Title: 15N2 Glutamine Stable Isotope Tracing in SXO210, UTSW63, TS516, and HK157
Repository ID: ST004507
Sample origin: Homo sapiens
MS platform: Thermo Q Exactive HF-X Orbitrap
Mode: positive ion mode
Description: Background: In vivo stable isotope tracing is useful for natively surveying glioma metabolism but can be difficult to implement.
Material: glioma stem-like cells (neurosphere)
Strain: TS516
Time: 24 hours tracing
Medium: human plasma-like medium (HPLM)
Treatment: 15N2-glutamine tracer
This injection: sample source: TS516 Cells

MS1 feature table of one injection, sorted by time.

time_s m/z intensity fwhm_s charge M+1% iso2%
467 332.094 7.3e4 10 - - -
467 319.846 6.1e4 6 - - -
467 735.991 5.2e4 8 - - -
467 118.068 5.2e4 18 - - -
467 290.110 4.7e4 10 - - -
467 169.133 3.9e4 9 - - -
467 237.115 3.6e4 8 - - -
467 733.992 3.5e4 13 - - -
467 125.071 3.3e4 12 - - -
467 165.974 3.3e4 6 - - -
468 365.104 2.0e5 12 - - -
468 102.068 1.7e5 10 - - -
468 132.101 8.4e4 5 - - -
468 172.975 3.7e4 25 - - -
468 82.052 3.6e4 15 - - -
469 340.029 2.2e5 5 - - -
469 356.003 2.0e5 5 - - -
469 524.055 1.2e5 6 - - -
469 318.048 1.1e5 5 - - -
469 145.097 4.5e4 15 - - -
471 207.121 2.9e5 9 - - -
471 223.984 1.8e5 8 - - -
471 564.048 1.7e5 9 1 28 -
471 172.073 1.6e5 12 - - -
471 153.028 1.5e5 8 - - -
471 586.030 1.4e5 9 1 38 -
471 360.087 1.2e5 5 - - -
471 547.102 1.1e5 5 - - -
471 151.074 1.1e5 9 - - -
471 542.066 1.0e5 13 - - -
471 708.076 1.0e5 9 - - -
471 189.024 1.0e5 7 - - -
471 152.044 9.8e4 6 - - -
471 151.047 9.1e4 6 - - -
471 95.085 7.6e4 30 - - -
471 82.065 6.1e4 10 - - -
471 580.022 5.9e4 8 - - -
471 77.627 4.8e4 9 - - -
471 116.027 4.2e4 22 - - -
471 162.112 4.2e4 21 - - -
